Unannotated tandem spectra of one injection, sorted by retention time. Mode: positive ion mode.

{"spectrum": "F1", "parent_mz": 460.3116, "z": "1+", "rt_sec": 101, "peak_list": [[89.060, 100], [205.047, 73], [64.039, 58], [133.086, 29], [109.869, 3]]}

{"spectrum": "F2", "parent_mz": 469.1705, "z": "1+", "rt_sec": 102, "peak_list": [[123.044, 100], [155.070, 86], [183.065, 79], [95.049, 29], [167.070, 29], [181.049, 25], [208.072, 24], [140.047, 17], [153.055, 5], [165.054, 5], [193.049, 5], [124.047, 4], [137.059, 4], [177.055, 4], [156.074, 3], [53.039, 3], [207.065, 3]]}

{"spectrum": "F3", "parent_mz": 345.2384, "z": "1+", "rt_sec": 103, "peak_list": [[114.091, 100], [228.159, 56], [327.227, 20], [245.186, 17], [132.102, 15], [227.175, 8], [96.081, 6], [229.162, 4], [69.070, 4], [214.144, 4], [115.095, 3], [115.075, 3]]}

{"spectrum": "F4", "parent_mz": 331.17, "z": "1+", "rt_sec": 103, "peak_list": [[192.102, 100], [137.060, 27], [175.075, 24], [193.105, 20], [143.049, 11], [299.127, 7], [151.075, 5], [267.101, 5], [176.079, 4], [331.174, 3], [138.063, 3]]}

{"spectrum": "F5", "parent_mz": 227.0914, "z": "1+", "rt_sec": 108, "peak_list": [[177.055, 100], [121.065, 90], [85.065, 75], [149.096, 57], [181.086, 48], [131.086, 48], [191.107, 47], [149.060, 33], [167.106, 27], [209.117, 27], [163.112, 26], [145.101, 22], [167.003, 19], [121.101, 17], [93.070, 17], [140.047, 14], [107.086, 13], [167.070, 13], [67.055, 12], [119.086, 11], [165.091, 11], [71.050, 11], [114.091, 11], [155.070, 10], [142.950, 9], [178.058, 9], [111.044, 8], [79.055, 8]]}

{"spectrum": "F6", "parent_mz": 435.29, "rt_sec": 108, "peak_list": [[435.294, 100], [195.029, 19], [219.029, 10], [231.029, 7], [165.018, 5], [285.076, 5], [261.040, 4], [249.040, 3], [297.075, 2], [243.029, 2], [191.034, 2], [177.018, 2], [183.029, 1], [147.044, 1], [196.033, 1], [339.086, 1], [351.087, 1], [149.023, 1], [273.075, 1], [191.954, 1]]}

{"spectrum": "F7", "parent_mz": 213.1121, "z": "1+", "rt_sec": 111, "peak_list": [[83.086, 100], [213.112, 62], [111.081, 41], [157.086, 30], [88.076, 29], [167.070, 26], [175.096, 22], [55.055, 16], [93.070, 15], [139.075, 14], [69.070, 11], [107.049, 11], [95.086, 11], [121.065, 10], [79.055, 7], [84.089, 6], [183.912, 6], [163.075, 5], [55.935, 5], [67.055, 5], [97.065, 5], [129.091, 4], [135.080, 4], [55.018, 4]]}

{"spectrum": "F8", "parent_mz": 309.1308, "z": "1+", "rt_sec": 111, "peak_list": [[234.086, 100], [309.131, 35], [136.974, 6], [235.090, 6], [84.960, 5], [202.895, 5], [154.986, 4], [183.884, 4], [192.911, 3], [211.776, 3], [57.926, 3]]}

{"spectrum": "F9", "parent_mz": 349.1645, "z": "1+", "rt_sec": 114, "peak_list": [[267.137, 100], [221.081, 53], [313.143, 48], [203.070, 42], [237.127, 34], [175.075, 32], [295.133, 32], [331.153, 31], [235.096, 28], [225.091, 27], [271.097, 26], [229.086, 15], [253.086, 15], [201.091, 15], [247.096, 14], [268.142, 14], [217.085, 12], [289.143, 10], [303.161, 6], [275.092, 6], [296.136, 6], [167.070, 5], [114.092, 5], [185.095, 5], [301.144, 5], [287.127, 4], [69.070, 4], [203.107, 4]]}

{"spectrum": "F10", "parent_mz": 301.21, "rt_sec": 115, "peak_list": [[114.092, 100], [62.019, 34], [228.159, 12], [132.102, 7], [161.943, 6], [223.944, 6], [169.133, 3], [71.930, 3], [179.954, 3], [134.919, 3]]}

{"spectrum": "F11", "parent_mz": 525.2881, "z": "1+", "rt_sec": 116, "peak_list": [[525.288, 100], [332.009, 1], [189.795, 1], [103.003, 1], [197.201, 1], [59.967, 1]]}

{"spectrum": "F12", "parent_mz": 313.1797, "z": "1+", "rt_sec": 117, "peak_list": [[313.180, 100], [121.101, 34], [199.111, 31], [211.112, 28], [213.127, 26], [267.175, 23], [295.169, 22], [205.086, 19], [147.080, 15], [173.059, 14], [187.075, 14], [218.869, 8], [277.158, 8], [95.086, 7], [225.127, 7], [227.107, 7], [197.096, 6], [57.071, 6], [237.128, 6], [175.112, 6], [225.886, 6], [151.038, 5], [294.954, 5], [109.101, 5], [200.119, 5], [192.912, 5], [79.022, 5], [227.143, 5]]}

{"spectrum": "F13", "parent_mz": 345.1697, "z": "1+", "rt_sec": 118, "peak_list": [[205.086, 100], [263.143, 75], [281.153, 75], [239.143, 65], [243.101, 55], [201.091, 52], [309.149, 48], [109.065, 46], [267.138, 38], [197.096, 33], [161.096, 31], [248.119, 30], [327.157, 29], [187.076, 25], [291.138, 24], [217.086, 23], [253.160, 23], [191.070, 21], [215.106, 21], [238.134, 21], [299.163, 20], [219.101, 20], [189.091, 20], [249.127, 20], [237.127, 18], [266.129, 18], [259.097, 18], [285.148, 17]]}

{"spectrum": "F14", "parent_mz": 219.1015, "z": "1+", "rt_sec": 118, "peak_list": [[189.091, 100], [219.101, 54], [201.091, 47], [174.067, 45], [159.006, 33], [159.080, 31], [131.086, 28], [141.070, 21], [192.962, 19], [157.065, 18], [134.956, 18], [129.070, 15], [157.011, 14], [175.075, 13], [186.067, 13], [169.064, 12], [150.951, 12], [190.094, 11], [61.011, 8], [158.073, 8], [173.096, 7], [191.106, 6], [202.094, 6], [178.946, 5], [170.072, 5], [191.070, 5], [145.101, 5], [160.087, 5]]}

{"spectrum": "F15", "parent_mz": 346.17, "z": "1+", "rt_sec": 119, "peak_list": [[205.086, 100], [263.143, 74], [281.153, 69], [239.143, 64], [201.091, 53], [243.101, 48], [109.065, 46], [309.149, 42], [248.120, 32], [282.156, 32], [249.125, 30], [267.137, 28], [197.096, 28], [161.096, 27], [264.147, 27], [187.075, 24], [189.091, 24], [266.130, 24], [253.159, 22], [217.086, 22], [191.070, 21], [291.137, 21], [213.091, 20], [327.159, 20], [206.090, 20], [240.146, 19], [223.111, 19], [238.133, 19]]}

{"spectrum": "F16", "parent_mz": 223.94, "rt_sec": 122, "peak_list": [[62.019, 100], [165.007, 32], [71.930, 16], [155.974, 13], [137.011, 10], [90.948, 10], [177.956, 10], [165.054, 10], [72.938, 9], [55.935, 9], [118.925, 8], [61.011, 8], [134.956, 6], [178.946, 6], [150.951, 6], [93.070, 6], [121.065, 5], [105.917, 5], [151.958, 5], [196.956, 5], [146.995, 4], [133.948, 4], [136.935, 4], [155.022, 4], [134.920, 4]]}

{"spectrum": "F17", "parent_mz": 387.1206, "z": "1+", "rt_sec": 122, "peak_list": [[232.951, 100], [172.210, 77]]}

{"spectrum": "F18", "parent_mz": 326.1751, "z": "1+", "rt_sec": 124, "peak_list": [[326.174, 100], [227.094, 29], [64.004, 14], [308.162, 6], [293.141, 4], [137.060, 2], [311.151, 2], [228.098, 1], [237.909, 1], [163.075, 1], [114.092, 1], [61.011, 1]]}

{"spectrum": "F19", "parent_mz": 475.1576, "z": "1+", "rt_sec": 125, "peak_list": [[205.047, 100], [250.081, 35], [189.052, 24], [206.050, 8]]}

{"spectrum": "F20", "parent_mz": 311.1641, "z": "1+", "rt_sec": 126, "peak_list": [[173.060, 100], [225.091, 98], [311.165, 94], [227.107, 90], [265.158, 83], [283.169, 69], [293.153, 61], [213.091, 55], [251.107, 50], [275.143, 42], [278.130, 41], [239.107, 39], [251.142, 37], [250.134, 36], [223.111, 35], [199.111, 32], [211.111, 31], [241.122, 26], [281.154, 24], [235.112, 24], [253.122, 23], [209.096, 22], [197.096, 18], [225.127, 18], [173.096, 17], [260.119, 17], [269.153, 17], [185.096, 16]]}

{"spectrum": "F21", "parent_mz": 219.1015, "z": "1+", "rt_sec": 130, "peak_list": [[189.091, 100], [174.067, 53], [201.091, 39], [219.101, 38], [131.085, 31], [159.080, 28], [190.094, 26], [141.070, 20], [157.065, 20], [175.073, 18], [129.070, 17], [169.064, 15], [186.067, 14], [202.094, 11], [158.072, 9], [170.071, 7], [160.084, 7], [132.089, 6], [134.956, 6], [191.108, 5], [192.962, 5], [203.108, 4], [187.071, 4], [150.951, 4], [171.079, 3], [161.096, 3], [142.073, 3], [143.085, 3]]}

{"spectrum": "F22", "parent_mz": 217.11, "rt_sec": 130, "peak_list": [[157.011, 100], [155.070, 21], [111.044, 12], [61.011, 12], [139.000, 8], [173.081, 8], [83.049, 4], [174.985, 3]]}

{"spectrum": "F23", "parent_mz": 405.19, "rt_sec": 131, "peak_list": [[167.070, 100], [114.092, 30], [193.086, 15], [161.060, 11], [163.076, 11], [131.049, 7], [107.049, 7], [168.073, 7], [65.045, 5], [133.065, 5], [181.086, 4], [151.075, 4], [219.101, 4], [209.164, 3]]}

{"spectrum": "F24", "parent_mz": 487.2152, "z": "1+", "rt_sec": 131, "peak_list": [[487.215, 100], [335.094, 24], [355.172, 2], [457.006, 1], [167.039, 1]]}

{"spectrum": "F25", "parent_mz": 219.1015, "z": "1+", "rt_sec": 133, "peak_list": [[189.091, 100], [174.067, 52], [219.101, 38], [201.091, 37], [159.006, 31], [131.086, 28], [159.080, 27], [192.962, 20], [134.956, 18], [141.070, 17], [157.065, 17], [157.011, 15], [150.951, 14], [169.064, 13], [129.070, 12], [186.067, 11], [190.094, 10], [175.075, 10], [61.011, 9], [191.107, 7], [170.072, 7], [152.967, 6], [158.072, 6], [201.164, 6], [109.101, 4], [135.117, 4], [159.117, 4]]}

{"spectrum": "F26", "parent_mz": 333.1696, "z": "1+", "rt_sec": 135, "peak_list": [[219.065, 100], [203.070, 79], [279.137, 55], [297.148, 52], [315.158, 52], [255.138, 47], [205.085, 30], [221.080, 27], [114.091, 19], [95.086, 18], [282.124, 18], [237.127, 17], [269.154, 9], [254.130, 9], [227.143, 9], [217.086, 9], [213.127, 8], [220.069, 8], [264.114, 8], [229.085, 7], [204.073, 6], [298.152, 6], [177.090, 6], [273.112, 6], [201.090, 6], [241.084, 6], [111.080, 6], [251.143, 5]]}

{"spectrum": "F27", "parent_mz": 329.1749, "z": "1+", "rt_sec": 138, "peak_list": [[311.164, 100], [205.086, 71], [239.143, 49], [283.169, 48], [293.153, 46], [265.158, 35], [251.143, 29], [211.112, 26], [269.154, 25], [252.150, 24], [161.096, 23], [238.135, 23], [187.075, 23], [237.128, 21], [227.107, 20], [224.119, 20], [199.112, 19], [250.135, 19], [275.143, 18], [267.173, 18], [225.127, 18], [281.150, 17], [241.159, 17], [267.139, 16], [191.070, 16], [281.117, 15], [197.096, 15], [329.174, 15]]}

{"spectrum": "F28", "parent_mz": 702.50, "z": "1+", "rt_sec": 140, "peak_list": [[702.496, 100], [519.189, 1], [661.146, 1], [359.665, 1], [75.071, 1]]}

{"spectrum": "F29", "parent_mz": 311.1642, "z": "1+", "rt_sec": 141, "peak_list": [[283.169, 100], [311.164, 97], [293.153, 41], [265.158, 38], [239.143, 31], [229.086, 26], [95.086, 18], [251.143, 17], [250.135, 16], [252.151, 16], [237.127, 15], [227.108, 14], [223.111, 13], [282.162, 13], [224.120, 12], [296.139, 12], [275.143, 12], [217.086, 12], [238.134, 11], [211.111, 11], [268.145, 11], [284.172, 11], [255.137, 9], [278.131, 9], [260.119, 9], [213.091, 8], [209.095, 8], [281.116, 7]]}

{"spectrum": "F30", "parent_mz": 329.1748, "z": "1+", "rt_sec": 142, "peak_list": [[329.174, 100], [283.169, 66], [265.159, 55], [311.164, 51], [227.107, 45], [205.086, 30], [109.101, 28], [201.091, 24], [199.111, 21], [293.153, 20], [237.127, 18], [269.153, 17], [239.142, 17], [161.096, 16], [250.135, 16], [252.148, 16], [163.075, 16], [241.158, 15], [197.096, 15], [187.076, 15], [211.112, 14], [173.096, 14], [225.127, 14], [255.174, 13], [189.091, 13], [175.075, 13], [111.081, 13], [123.117, 13]]}

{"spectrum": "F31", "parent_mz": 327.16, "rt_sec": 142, "peak_list": [[137.060, 100], [281.153, 98], [251.143, 92], [163.075, 63], [133.065, 40], [309.147, 34], [114.092, 24], [131.049, 21], [327.159, 21], [282.158, 12], [145.065, 8], [151.076, 7], [252.146, 7], [263.143, 7], [236.119, 7], [175.076, 6], [147.080, 5], [135.080, 4], [61.011, 4], [194.843, 4], [223.148, 4], [89.060, 4], [189.091, 4], [105.070, 3], [230.243, 3], [161.058, 3], [218.871, 3], [228.098, 3]]}

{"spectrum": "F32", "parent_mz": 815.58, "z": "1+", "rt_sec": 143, "peak_list": [[815.580, 100], [64.145, 4]]}

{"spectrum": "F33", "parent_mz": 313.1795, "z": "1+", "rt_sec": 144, "peak_list": [[109.101, 100], [111.081, 73], [277.158, 64], [313.179, 64], [211.112, 46], [295.169, 44], [262.135, 39], [267.174, 38], [223.112, 31], [249.127, 25], [225.127, 24], [266.130, 23], [252.150, 21], [253.158, 20], [173.060, 19], [227.106, 19], [239.143, 19], [199.112, 18], [209.096, 17], [224.119, 16], [248.120, 16], [95.086, 16], [121.101, 15], [173.096, 15], [235.112, 14], [237.127, 13], [251.142, 12], [219.101, 11]]}

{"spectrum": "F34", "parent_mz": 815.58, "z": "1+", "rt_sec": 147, "peak_list": [[815.580, 100], [64.077, 6], [64.081, 3], [64.083, 1], [196.790, 1], [119.928, 1], [71.059, 1], [70.932, 1]]}

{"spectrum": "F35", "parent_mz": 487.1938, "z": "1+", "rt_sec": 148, "peak_list": [[412.149, 100], [64.051, 34], [487.193, 32], [397.124, 24], [413.152, 17], [394.139, 14], [382.138, 12], [64.047, 7], [383.144, 5], [114.092, 4], [457.178, 4], [411.137, 4], [79.022, 3]]}

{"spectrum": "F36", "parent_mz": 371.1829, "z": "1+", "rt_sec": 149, "peak_list": [[371.183, 100], [215.113, 10], [233.122, 8], [114.092, 5], [229.915, 4], [280.819, 2], [162.072, 2], [218.122, 2], [129.958, 2]]}

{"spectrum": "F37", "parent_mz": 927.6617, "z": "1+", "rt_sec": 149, "peak_list": [[927.661, 100]]}

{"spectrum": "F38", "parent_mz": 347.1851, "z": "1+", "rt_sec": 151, "peak_list": [[215.107, 100], [241.159, 65], [189.055, 51], [269.154, 47], [173.096, 44], [283.169, 40], [311.164, 37], [189.091, 29], [207.065, 29], [243.102, 28], [199.112, 22], [251.143, 22], [185.096, 21], [114.092, 21], [287.164, 21], [347.185, 20], [227.107, 19], [265.158, 18], [293.154, 18], [329.175, 18], [203.107, 18], [205.086, 16], [187.112, 15], [163.075, 15], [121.102, 15], [227.142, 14], [231.101, 14], [225.128, 14]]}

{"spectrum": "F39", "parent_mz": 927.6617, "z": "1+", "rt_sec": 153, "peak_list": [[927.661, 100]]}

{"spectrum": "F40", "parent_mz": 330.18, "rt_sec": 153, "peak_list": [[114.092, 100], [228.159, 16], [330.178, 13], [115.095, 9], [132.102, 8], [245.186, 6], [227.106, 4], [227.175, 4], [229.163, 3], [121.101, 3], [189.055, 3]]}

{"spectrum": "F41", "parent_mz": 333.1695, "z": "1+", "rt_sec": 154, "peak_list": [[297.148, 100], [315.159, 41], [205.086, 34], [333.169, 32], [279.138, 27], [273.148, 21], [205.049, 17], [298.152, 12], [287.164, 10], [213.092, 9], [259.096, 7], [257.116, 7], [231.102, 6], [219.102, 6], [111.081, 5], [65.087, 4], [114.092, 4], [221.081, 4], [282.125, 4], [316.161, 4], [269.154, 4]]}

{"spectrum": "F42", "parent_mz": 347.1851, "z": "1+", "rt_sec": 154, "peak_list": [[215.107, 100], [173.096, 54], [189.055, 49], [283.169, 42], [241.158, 39], [121.101, 35], [269.153, 33], [227.107, 26], [265.158, 23], [114.092, 22], [189.090, 22], [199.112, 20], [213.091, 18], [225.127, 18], [163.075, 18], [241.122, 18], [203.071, 18], [311.164, 17], [185.096, 17], [205.086, 15], [251.143, 15], [283.132, 14], [187.112, 14], [227.141, 13], [311.127, 13], [175.076, 13], [240.150, 13], [201.091, 12]]}

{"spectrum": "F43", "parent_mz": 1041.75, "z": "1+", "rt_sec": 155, "peak_list": [[1041.748, 100], [1040.746, 82]]}

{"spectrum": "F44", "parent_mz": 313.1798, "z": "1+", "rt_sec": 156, "peak_list": [[211.112, 100], [313.179, 100], [199.112, 90], [227.106, 86], [213.127, 75], [295.168, 59], [277.159, 49], [121.101, 45], [267.174, 44], [253.158, 41], [225.128, 39], [197.096, 39], [187.076, 36], [173.096, 33], [123.117, 33], [209.096, 30], [173.060, 30], [185.096, 30], [64.062, 27], [237.127, 25], [201.091, 25], [239.106, 24], [111.081, 23], [159.080, 22], [109.102, 22], [95.086, 21], [64.066, 20], [83.050, 19]]}

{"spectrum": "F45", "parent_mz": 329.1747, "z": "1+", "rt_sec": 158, "peak_list": [[329.174, 100], [225.091, 85], [227.106, 83], [283.169, 63], [265.158, 35], [199.112, 28], [251.142, 20], [293.153, 18], [243.101, 17], [251.106, 16], [311.163, 14], [209.096, 10], [269.153, 9], [114.092, 9], [189.054, 9], [284.172, 9], [99.081, 8], [255.175, 7], [226.095, 7], [213.091, 7], [223.111, 7], [253.122, 7], [95.086, 6], [228.109, 6], [241.157, 6], [185.096, 6], [173.059, 6], [236.119, 6]]}

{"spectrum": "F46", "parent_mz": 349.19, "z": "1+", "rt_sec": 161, "peak_list": [[216.110, 100], [242.162, 98], [270.157, 71], [215.107, 46], [284.172, 43], [208.069, 39], [174.099, 35], [288.167, 35], [241.158, 32], [207.065, 29], [173.096, 27], [190.094, 26], [252.146, 26], [200.115, 23], [189.091, 22], [255.133, 21], [243.165, 19], [186.100, 19], [204.110, 19], [190.058, 19], [330.178, 18], [258.157, 18], [266.162, 16], [312.167, 16], [269.153, 16], [189.055, 15], [228.146, 15], [228.111, 15]]}

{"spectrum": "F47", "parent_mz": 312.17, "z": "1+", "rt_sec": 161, "peak_list": [[189.055, 100], [269.153, 51], [114.092, 31], [190.058, 24], [270.157, 21], [227.106, 19], [207.065, 16], [251.143, 15], [225.091, 14], [283.169, 11], [64.009, 11], [254.130, 9], [312.168, 8], [293.153, 8], [199.112, 6], [209.096, 6], [252.146, 6], [278.130, 5], [265.159, 5], [226.095, 5], [173.060, 5], [211.112, 5], [284.172, 5], [253.122, 5], [294.156, 4], [241.159, 4], [208.068, 4], [228.110, 4]]}

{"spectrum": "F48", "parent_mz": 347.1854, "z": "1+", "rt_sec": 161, "peak_list": [[215.107, 100], [241.159, 95], [269.154, 58], [207.065, 46], [173.096, 42], [283.170, 41], [287.164, 31], [347.185, 29], [189.091, 28], [189.055, 24], [203.107, 21], [185.096, 20], [251.143, 20], [199.112, 18], [254.130, 17], [227.107, 16], [257.154, 15], [265.158, 15], [329.175, 13], [227.142, 13], [259.169, 13], [205.086, 13], [187.112, 12], [201.091, 12], [311.164, 12], [243.138, 11], [161.096, 11], [239.143, 10]]}

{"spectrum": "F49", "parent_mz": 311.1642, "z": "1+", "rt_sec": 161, "peak_list": [[189.055, 100], [269.154, 55], [114.092, 21], [311.164, 19], [251.143, 11], [207.066, 11], [227.107, 10], [254.130, 10], [225.091, 9], [293.154, 8], [270.157, 7], [190.058, 7], [283.170, 6], [265.158, 6], [213.091, 4], [241.159, 4], [189.091, 3]]}

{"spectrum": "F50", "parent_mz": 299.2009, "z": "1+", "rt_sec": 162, "peak_list": [[213.128, 100], [299.201, 67], [211.112, 46], [187.112, 44], [225.128, 38], [281.190, 34], [147.081, 27], [111.081, 22], [173.096, 20], [197.096, 18], [63.982, 17], [239.143, 16], [199.112, 16], [185.096, 12], [214.131, 11], [201.127, 10], [189.128, 10], [215.143, 10], [95.086, 9], [227.143, 8], [159.081, 7], [212.117, 7], [109.102, 7], [85.065, 6], [83.086, 6], [188.115, 6], [121.102, 5], [55.055, 5]]}

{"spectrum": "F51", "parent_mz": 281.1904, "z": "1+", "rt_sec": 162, "peak_list": [[211.112, 100], [225.128, 29], [281.190, 28], [239.143, 14], [212.115, 10], [173.096, 9], [197.096, 9], [199.112, 9], [185.096, 7], [55.055, 7], [267.138, 6], [83.086, 6], [238.135, 6], [95.086, 5], [147.081, 5], [187.112, 4], [253.159, 4], [69.071, 4], [266.167, 4], [223.112, 4], [109.101, 3], [159.081, 3]]}

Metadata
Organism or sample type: Euphorbiaceae
Mass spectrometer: Q-Exactive Plus
Preparation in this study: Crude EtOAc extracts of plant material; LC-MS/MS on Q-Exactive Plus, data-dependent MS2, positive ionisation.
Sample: extract: ethyl acetate; material: plant crude extract; method: Q-Exactive Plus, ddMS2, positive mode; setting: New Caledonia
Title: New Caledonian Euphorbiaceae part2
